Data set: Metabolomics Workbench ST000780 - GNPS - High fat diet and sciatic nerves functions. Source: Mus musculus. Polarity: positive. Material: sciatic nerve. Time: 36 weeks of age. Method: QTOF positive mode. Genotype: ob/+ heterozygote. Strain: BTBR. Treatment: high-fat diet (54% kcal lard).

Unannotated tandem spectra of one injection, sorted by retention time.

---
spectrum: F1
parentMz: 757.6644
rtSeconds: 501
productMz: [757.659, 59.063, 739.620, 184.076, 484.410, 264.273, 740.642, 595.559, 418.310, 698.456, 331.291, 577.575, 427.229, 339.285, 739.651, 181.080, 339.297, 616.563, 427.258]
i: [100, 14, 8, 6, 5, 5, 3, 2, 2, 2, 2, 2, 2, 1, 1, 1, 1, 1, 1]

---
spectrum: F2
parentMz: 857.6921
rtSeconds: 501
productMz: [857.695, 794.679, 812.694, 632.629, 839.701, 822.703, 797.548, 840.719, 264.268, 677.659, 695.665, 614.615, 660.652, 795.680, 659.643, 758.588, 660.597, 650.640, 658.635, 184.074, 59.063, 339.292]
i: [100, 67, 35, 25, 15, 15, 14, 13, 9, 7, 6, 5, 4, 4, 4, 3, 3, 3, 3, 2, 2, 2]

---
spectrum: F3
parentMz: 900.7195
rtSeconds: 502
productMz: [842.656, 795.684, 813.693, 633.636, 794.681, 812.696, 715.656, 184.073, 601.512, 632.629, 264.268, 615.625, 603.534, 651.642, 265.269, 614.618, 629.475, 603.469, 883.702, 865.703, 617.634]
i: [100, 70, 38, 22, 18, 14, 11, 10, 10, 9, 8, 6, 5, 4, 3, 3, 2, 2, 1, 1, 1]

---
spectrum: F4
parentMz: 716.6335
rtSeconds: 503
productMz: [681.597, 716.628, 341.303, 415.339, 699.608, 607.561, 267.267, 397.326, 679.413]
i: [100, 23, 22, 8, 6, 5, 3, 2, 1]

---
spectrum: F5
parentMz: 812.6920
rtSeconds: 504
productMz: [794.676, 632.625, 614.616, 264.267, 812.686, 650.637, 616.633, 602.619, 796.526, 282.278, 796.745, 252.268, 796.957, 368.387, 795.866, 796.285, 792.134, 444.330, 810.085, 795.897, 630.604, 634.276]
i: [100, 87, 41, 23, 18, 17, 13, 12, 9, 9, 7, 7, 6, 6, 5, 5, 5, 3, 3, 2, 2, 2]

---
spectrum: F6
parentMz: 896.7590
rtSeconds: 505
productMz: [896.758, 820.700, 632.627, 794.679, 614.619, 264.268, 658.647, 616.640, 836.663, 602.621, 282.280, 711.624, 252.269, 368.390, 59.063, 838.712, 640.638, 838.749, 599.491, 207.999, 838.685, 184.070]
i: [100, 14, 10, 9, 8, 6, 5, 5, 4, 4, 4, 3, 2, 2, 2, 2, 1, 1, 1, 1, 1, 1]

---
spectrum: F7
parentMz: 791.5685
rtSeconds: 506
productMz: [195.037, 791.572, 184.074, 606.549, 116.968, 185.078, 605.546]
i: [100, 23, 7, 7, 5, 2, 1]

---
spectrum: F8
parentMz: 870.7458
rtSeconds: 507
productMz: [870.741, 794.681, 632.631, 812.692, 59.064, 264.269, 614.619, 184.074, 650.641, 867.941, 685.607]
i: [100, 29, 12, 8, 4, 3, 3, 2, 2, 1, 1]

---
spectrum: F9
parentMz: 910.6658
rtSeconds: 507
productMz: [910.657, 492.371, 850.636, 432.354, 552.390, 612.421, 794.675, 510.380, 504.375, 612.394, 907.767, 450.356, 337.201, 490.815, 314.267, 632.631, 875.722, 815.361, 893.722]
i: [100, 43, 15, 5, 4, 2, 1, 1, 1, 1, 1, 1, 1, 1, 1, 1, 1, 1, 1]

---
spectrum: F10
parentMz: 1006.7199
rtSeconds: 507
productMz: [1006.717, 794.682, 195.036, 812.695, 632.631, 614.621, 650.641, 264.269, 116.968, 477.311, 393.226, 152.993, 953.620, 134.982, 391.279]
i: [100, 43, 27, 19, 15, 3, 3, 3, 2, 1, 1, 1, 1, 1, 1]

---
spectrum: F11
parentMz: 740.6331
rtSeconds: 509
productMz: [740.629, 467.370, 551.500, 680.538, 439.342, 495.402, 705.635, 155.104, 453.363, 681.542, 721.595, 723.610, 239.239, 705.609, 565.529, 599.505, 109.102, 465.878, 144.103]
i: [100, 73, 30, 7, 4, 4, 3, 2, 2, 1, 1, 1, 1, 1, 1, 1, 1, 1, 1]

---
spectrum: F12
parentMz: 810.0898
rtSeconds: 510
productMz: [419.351, 792.659, 578.519, 662.604, 493.393, 392.292, 750.578, 184.074, 494.390, 467.370, 630.610, 662.623, 648.635, 626.584, 774.658, 616.175, 669.616, 421.378, 264.270, 494.366, 390.268, 524.405]
i: [100, 97, 86, 74, 66, 61, 56, 55, 53, 45, 44, 39, 37, 36, 34, 30, 23, 23, 21, 20, 19, 18]

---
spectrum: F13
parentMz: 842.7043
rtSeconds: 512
productMz: [824.693, 662.642, 184.074, 644.631, 264.268, 632.631, 680.656, 646.647, 195.036, 185.077, 839.967, 252.268, 398.399, 278.284, 282.279]
i: [100, 40, 36, 34, 11, 7, 6, 4, 3, 2, 2, 2, 1, 1, 1]

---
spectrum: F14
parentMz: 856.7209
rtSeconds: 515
productMz: [694.665, 184.073, 676.655, 838.703, 658.644, 715.647, 292.300, 761.498, 821.688, 687.625, 773.537, 853.908, 791.549, 646.645]
i: [100, 94, 81, 63, 22, 17, 6, 5, 5, 4, 4, 4, 4, 4]

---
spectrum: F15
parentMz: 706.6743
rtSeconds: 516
productMz: [601.516, 407.314, 409.330, 573.485, 435.347, 689.567, 263.236, 265.252, 59.064, 421.332, 587.502, 671.561, 245.226, 704.331, 319.262, 135.118, 339.291, 184.073]
i: [100, 96, 91, 19, 18, 14, 6, 3, 3, 2, 2, 2, 2, 2, 1, 1, 1, 1]

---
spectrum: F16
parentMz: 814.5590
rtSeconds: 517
productMz: [652.655, 634.645, 796.689, 184.074, 284.295, 616.632, 368.388, 302.305, 266.284]
i: [100, 53, 8, 7, 5, 4, 3, 2, 2]

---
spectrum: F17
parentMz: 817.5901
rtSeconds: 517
productMz: [184.074, 185.077, 186.078, 799.692, 815.074, 195.037, 655.668, 125.001, 637.657, 654.664, 653.661, 636.656, 86.099]
i: [100, 27, 9, 7, 7, 7, 6, 3, 3, 2, 2, 1, 1]

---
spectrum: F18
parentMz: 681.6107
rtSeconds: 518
productMz: [576.504, 408.317, 407.314, 384.318, 383.314, 59.064, 575.497, 410.332, 382.302, 409.328, 381.297, 664.454, 263.237, 264.242, 604.534, 664.556, 380.288, 552.333, 608.384, 239.240, 245.228]
i: [100, 66, 42, 40, 31, 26, 14, 8, 7, 6, 6, 5, 4, 3, 3, 2, 2, 1, 1, 1, 1]

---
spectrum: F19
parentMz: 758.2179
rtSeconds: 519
productMz: [758.216, 281.051, 503.105, 429.087, 341.018, 355.068, 415.035, 221.085, 147.066, 207.032, 326.964, 184.074, 299.062, 266.999, 295.105, 339.291, 741.175, 475.000, 400.982, 369.123]
i: [100, 17, 13, 9, 7, 7, 6, 4, 2, 2, 1, 1, 1, 1, 1, 1, 1, 1, 1, 1]

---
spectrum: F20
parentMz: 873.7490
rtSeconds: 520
productMz: [838.706, 815.692, 856.716, 676.655, 658.644, 184.073, 688.626, 292.300, 646.646, 694.666, 660.659, 653.656, 185.077, 264.268, 797.683]
i: [100, 92, 56, 35, 27, 22, 12, 6, 4, 4, 3, 2, 1, 1, 1]

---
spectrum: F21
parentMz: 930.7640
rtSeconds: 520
productMz: [872.695, 930.759, 871.692, 184.074, 895.745, 848.691, 613.478, 895.718, 601.515, 615.494, 771.603, 913.742, 877.720, 815.698, 658.639, 870.553, 185.078, 870.619, 631.486, 795.655, 831.649, 900.624]
i: [100, 64, 8, 7, 5, 5, 4, 4, 3, 3, 3, 3, 3, 2, 2, 2, 1, 1, 1, 1, 1, 1]

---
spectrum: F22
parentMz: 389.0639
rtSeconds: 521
productMz: [195.037, 116.969, 371.054, 389.064, 134.979, 152.990, 329.005]
i: [100, 29, 17, 5, 4, 2, 1]

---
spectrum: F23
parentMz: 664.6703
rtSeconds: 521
productMz: [664.669, 646.642, 59.063, 264.265, 629.539, 647.542, 608.386, 282.274, 496.278, 552.334, 606.628, 647.570, 341.309, 628.621, 584.489, 549.461, 646.700, 266.290, 363.270, 629.504, 278.277, 343.318]
i: [100, 25, 17, 14, 10, 8, 5, 4, 4, 3, 3, 2, 2, 2, 2, 2, 2, 1, 1, 1, 1, 1]

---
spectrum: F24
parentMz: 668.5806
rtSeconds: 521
productMz: [668.576, 549.485, 395.314, 369.300, 397.330, 423.345, 577.518, 563.504, 650.634, 633.567, 409.327, 383.312, 342.306, 381.297, 651.325, 265.268, 369.088, 265.254, 367.308, 666.408, 632.613, 368.118]
i: [100, 38, 33, 18, 17, 16, 8, 7, 6, 5, 3, 3, 2, 1, 1, 1, 1, 1, 1, 1, 1, 1]

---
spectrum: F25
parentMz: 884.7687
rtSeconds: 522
productMz: [884.758, 808.694, 195.036, 646.646, 687.627, 826.706, 423.384, 339.290, 866.726, 824.586, 59.063, 628.637, 705.634, 849.696, 587.464, 264.267, 797.532, 196.038, 825.552, 824.555, 599.510, 613.473]
i: [100, 14, 8, 6, 6, 4, 3, 3, 3, 2, 2, 2, 2, 2, 2, 1, 1, 1, 1, 1, 1, 1]

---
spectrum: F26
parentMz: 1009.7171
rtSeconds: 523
productMz: [815.695, 1009.721, 184.073, 992.786, 308.293]
i: [100, 26, 13, 3, 2]

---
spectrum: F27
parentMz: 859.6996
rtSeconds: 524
productMz: [859.706, 841.716, 662.614, 679.669, 661.656, 697.686, 678.661, 184.073, 677.659, 801.679, 660.652, 659.647, 680.623, 824.691, 658.643, 426.402, 760.579, 425.396, 311.255, 264.269, 265.268, 851.675]
i: [100, 58, 15, 14, 11, 8, 6, 5, 5, 4, 4, 4, 3, 3, 3, 3, 3, 2, 2, 2, 2, 2]

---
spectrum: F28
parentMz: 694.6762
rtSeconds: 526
productMz: [575.501, 421.331, 397.331, 423.346, 395.314, 579.533, 263.237, 589.518, 677.564, 603.535, 239.236, 692.376, 245.227, 409.331, 85.066, 676.661, 265.251]
i: [100, 84, 62, 20, 19, 16, 5, 3, 3, 2, 2, 2, 2, 1, 1, 1, 1]

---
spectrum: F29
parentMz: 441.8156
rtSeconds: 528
productMz: [321.210, 441.814, 379.288, 293.177, 339.217, 296.298, 377.268, 181.027, 163.018, 86.100, 166.063, 227.181, 322.072, 367.366, 222.903, 81.074, 322.206, 229.752, 222.797]
i: [100, 28, 19, 11, 11, 6, 5, 5, 4, 3, 3, 3, 2, 2, 2, 1, 1, 1, 1]

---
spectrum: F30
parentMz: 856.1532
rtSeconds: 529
productMz: [844.669, 845.671, 184.073, 838.708, 807.579, 808.587, 675.621, 683.579, 780.624, 684.592, 676.654, 714.643, 658.636, 817.710, 661.590, 264.268, 796.592, 846.689, 661.631, 840.622, 818.720, 840.692]
i: [100, 94, 31, 16, 15, 12, 10, 8, 6, 6, 5, 5, 4, 4, 3, 3, 3, 3, 3, 3, 2, 2]

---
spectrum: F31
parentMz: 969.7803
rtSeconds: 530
productMz: [969.783, 870.681, 282.277, 283.280, 590.549, 589.551, 966.677, 700.518, 775.633, 184.078, 327.077, 328.078, 59.061, 952.722, 775.587, 505.364, 909.734, 845.681, 310.308, 966.730, 909.521, 562.512]
i: [100, 20, 13, 7, 7, 3, 3, 3, 2, 2, 2, 2, 2, 1, 1, 1, 1, 1, 1, 1, 1, 1]

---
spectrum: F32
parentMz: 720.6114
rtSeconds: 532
productMz: [720.607, 601.515, 421.329, 423.345, 703.581, 263.236, 265.251, 605.542, 685.571, 339.288, 245.225, 579.531]
i: [100, 94, 77, 65, 13, 4, 2, 2, 1, 1, 1, 1]

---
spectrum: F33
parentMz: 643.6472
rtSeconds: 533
productMz: [608.563, 342.307, 341.303, 610.180, 610.372, 607.562, 609.602, 610.557, 609.971, 626.576, 606.621, 267.268, 268.272, 610.013, 609.628, 610.743, 609.826, 285.279, 610.765, 286.282, 611.136, 95.087]
i: [100, 52, 51, 13, 13, 12, 9, 9, 7, 7, 6, 5, 4, 4, 4, 3, 2, 2, 2, 2, 2, 1]

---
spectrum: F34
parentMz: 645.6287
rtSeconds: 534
productMz: [610.572, 343.311, 342.309, 608.568, 344.315, 609.571, 341.305, 628.581]
i: [100, 15, 14, 10, 8, 7, 5, 3]

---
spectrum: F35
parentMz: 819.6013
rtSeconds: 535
productMz: [195.036, 819.602, 116.968, 184.073, 185.076]
i: [100, 15, 5, 4, 1]

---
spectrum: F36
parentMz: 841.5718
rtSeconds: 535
productMz: [823.713, 647.556, 841.582, 217.018, 661.666, 184.073, 264.270, 643.658, 265.272, 660.658, 679.670, 645.662, 782.617, 292.299, 822.701, 824.275, 642.649, 631.653, 293.301]
i: [100, 89, 65, 56, 34, 24, 13, 12, 6, 6, 3, 2, 2, 2, 2, 2, 2, 1, 1]

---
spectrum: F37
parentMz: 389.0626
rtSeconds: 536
productMz: [195.036, 116.969, 371.054, 389.065, 134.979, 152.989, 329.008]
i: [100, 29, 16, 5, 4, 2, 1]

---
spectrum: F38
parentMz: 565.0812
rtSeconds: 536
productMz: [371.054, 195.036, 329.007, 565.083, 310.996, 116.968, 353.042, 268.949, 295.002]
i: [100, 26, 12, 9, 5, 3, 3, 3, 1]

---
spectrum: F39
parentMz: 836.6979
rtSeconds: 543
productMz: [577.517, 563.461, 689.640, 537.435, 575.502, 801.690, 777.592, 549.486, 591.490, 547.474, 651.534, 819.697, 653.599, 523.472, 545.452, 787.642, 535.421, 695.667, 519.439, 647.564, 819.723, 783.678]
i: [100, 95, 81, 45, 31, 30, 26, 23, 19, 19, 14, 14, 14, 13, 13, 10, 10, 9, 9, 9, 8, 7]

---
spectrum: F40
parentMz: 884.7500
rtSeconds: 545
productMz: [866.738, 704.691, 686.678, 184.073, 320.332, 867.708, 674.676, 797.536, 688.694, 881.849, 722.707, 587.465, 874.623, 613.477, 308.332, 697.617, 611.473, 585.464, 881.901, 601.505, 599.512]
i: [100, 33, 32, 31, 8, 8, 6, 4, 4, 4, 4, 3, 3, 2, 2, 2, 2, 2, 2, 2, 2]

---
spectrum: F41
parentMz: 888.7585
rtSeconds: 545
productMz: [888.758, 853.724, 601.516, 589.479, 573.482, 703.658, 591.494, 575.499, 599.502, 571.470, 597.483, 871.733, 617.506, 691.647, 835.716, 689.641, 830.663, 339.287, 261.222, 603.533, 690.646, 340.293]
i: [100, 97, 26, 21, 17, 15, 15, 15, 13, 12, 8, 7, 6, 6, 5, 4, 4, 3, 3, 2, 2, 2]

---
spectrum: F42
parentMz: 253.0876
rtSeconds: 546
productMz: [195.037, 116.969, 59.064, 253.092, 134.979, 88.937, 114.953, 152.989, 193.001]
i: [100, 78, 45, 9, 7, 3, 3, 3, 1]

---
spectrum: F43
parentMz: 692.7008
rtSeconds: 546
productMz: [692.700, 577.515, 59.063, 577.545, 634.655, 675.599, 627.293, 616.644, 347.166, 575.669, 184.072, 690.501, 675.518, 657.577, 634.629, 265.276, 675.483, 616.621, 266.299]
i: [100, 24, 17, 4, 3, 3, 1, 1, 1, 1, 1, 1, 1, 1, 1, 1, 1, 1, 1]

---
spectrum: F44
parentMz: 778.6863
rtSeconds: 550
productMz: [743.622, 473.331, 221.048, 100.113, 761.628, 725.610, 491.340, 461.292, 237.044, 605.552, 663.614, 193.016, 731.585, 593.542, 387.288, 209.014, 575.505, 489.330, 760.659, 713.570, 389.302, 577.526]
i: [100, 27, 21, 15, 15, 10, 8, 7, 6, 6, 6, 4, 3, 3, 2, 2, 2, 2, 2, 2, 2, 1]

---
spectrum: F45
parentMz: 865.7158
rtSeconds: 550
productMz: [865.708, 576.504, 830.726, 574.489, 575.502, 806.636, 848.739, 550.490, 573.487, 548.472, 549.487, 682.646, 547.470, 578.522, 602.521, 812.715, 592.493, 604.540, 577.514, 830.518, 591.486, 603.530]
i: [100, 24, 22, 15, 10, 9, 9, 7, 7, 6, 4, 4, 3, 2, 2, 2, 1, 1, 1, 1, 1, 1]

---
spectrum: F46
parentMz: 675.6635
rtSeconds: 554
productMz: [640.625, 360.352, 675.660, 658.637]
i: [100, 27, 7, 2]

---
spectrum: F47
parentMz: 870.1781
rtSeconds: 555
productMz: [184.073, 866.656, 867.657, 870.180, 844.673, 845.678, 712.627, 808.602, 845.714, 675.592, 683.584, 836.600, 844.724, 867.707, 867.936, 835.626, 868.652, 711.633, 810.609, 845.754, 859.677, 217.019]
i: [100, 76, 58, 51, 43, 32, 13, 12, 11, 10, 10, 7, 7, 6, 6, 6, 5, 5, 5, 4, 3, 3]

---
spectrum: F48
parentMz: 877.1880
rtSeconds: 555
productMz: [872.701, 184.073, 873.712, 858.685, 859.696, 877.188, 691.645, 692.656, 577.517, 185.077, 186.076, 822.602, 689.630, 577.488, 690.641, 821.604, 608.439, 603.529, 504.339, 125.001, 873.922, 691.622]
i: [100, 39, 36, 31, 27, 23, 22, 7, 7, 7, 6, 6, 6, 5, 5, 5, 4, 4, 4, 4, 3, 3]

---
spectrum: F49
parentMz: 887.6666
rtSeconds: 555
productMz: [870.719, 195.036, 614.486, 590.480, 576.505, 616.496, 880.669, 588.472, 615.499, 589.473, 613.481, 575.509, 587.464, 602.519, 574.483, 184.073, 879.727, 852.720, 277.217, 278.220, 601.520, 600.516]
i: [100, 60, 27, 27, 22, 22, 20, 19, 11, 10, 9, 8, 8, 7, 7, 7, 5, 5, 5, 5, 4, 4]

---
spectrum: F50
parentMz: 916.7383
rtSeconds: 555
productMz: [881.756, 599.502, 601.517, 858.690, 899.766, 603.532, 617.512, 863.746, 339.290, 619.525, 184.072, 261.220, 337.273, 821.474]
i: [100, 35, 34, 19, 12, 10, 7, 4, 2, 2, 1, 1, 1, 1]

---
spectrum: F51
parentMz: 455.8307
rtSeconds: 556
productMz: [321.210, 455.836, 407.318, 322.222, 339.222, 163.017, 86.097, 314.699, 162.944, 181.027, 124.995, 240.110]
i: [100, 34, 18, 8, 6, 4, 2, 2, 1, 1, 1, 1]

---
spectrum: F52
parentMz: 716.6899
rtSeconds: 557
productMz: [716.689, 59.063, 714.396, 378.287, 575.520, 628.530, 339.288]
i: [100, 41, 1, 1, 1, 1, 1]

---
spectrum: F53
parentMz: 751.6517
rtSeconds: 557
productMz: [751.649, 59.063, 691.540, 351.256, 691.576, 323.225, 708.480, 452.379, 341.237, 635.534]
i: [100, 16, 9, 4, 4, 2, 1, 1, 1, 1]

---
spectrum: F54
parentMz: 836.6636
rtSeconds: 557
productMz: [836.661, 563.466, 819.706, 591.492, 549.480, 537.447, 577.510, 777.587, 565.474, 523.469, 605.543, 653.602, 651.532, 551.499, 712.637, 604.533, 535.438, 774.562, 776.551, 819.769, 465.376, 603.534]
i: [100, 43, 22, 17, 14, 12, 12, 10, 10, 10, 6, 6, 5, 4, 3, 3, 2, 2, 2, 2, 1, 1]

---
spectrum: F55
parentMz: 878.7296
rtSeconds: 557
productMz: [878.720, 843.738, 605.480, 587.499, 575.500, 577.515, 579.458, 561.484, 549.483, 563.498, 819.619, 607.486, 589.530, 589.506, 689.634, 603.522, 861.753, 601.518, 693.643, 825.709, 573.482, 818.592]
i: [100, 14, 10, 9, 8, 7, 7, 5, 4, 3, 3, 3, 3, 3, 3, 3, 2, 2, 2, 2, 1, 1]

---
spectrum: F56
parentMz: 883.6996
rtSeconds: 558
productMz: [872.704, 184.073, 835.616, 711.622, 873.702, 689.635, 866.700, 874.719, 824.579]
i: [100, 12, 11, 7, 5, 4, 3, 1, 1]

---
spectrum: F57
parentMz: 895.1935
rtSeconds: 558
productMz: [835.611, 711.621, 836.614, 689.638, 712.631, 895.191, 146.981, 690.644, 859.765, 891.807, 467.251, 576.512, 604.530]
i: [100, 76, 44, 26, 23, 14, 10, 7, 5, 3, 3, 3, 3]

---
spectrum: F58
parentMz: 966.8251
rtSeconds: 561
productMz: [948.816, 966.824, 548.537, 264.269, 530.529, 401.289, 566.549, 239.238, 576.564, 532.543]
i: [100, 54, 17, 9, 7, 3, 3, 2, 2, 1]

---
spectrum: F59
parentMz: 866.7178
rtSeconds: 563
productMz: [575.501, 577.516, 549.485, 831.738, 849.749, 807.584, 551.501, 683.591, 593.507, 837.679, 838.681, 603.532, 661.611, 579.525, 521.454, 592.500, 547.470, 605.541, 681.579, 567.489, 313.274, 578.519]
i: [100, 92, 64, 36, 30, 28, 25, 17, 12, 7, 7, 5, 4, 4, 4, 3, 3, 3, 3, 3, 2, 2]

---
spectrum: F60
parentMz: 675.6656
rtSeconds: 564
productMz: [640.625, 360.352, 675.662, 658.641]
i: [100, 19, 6, 2]
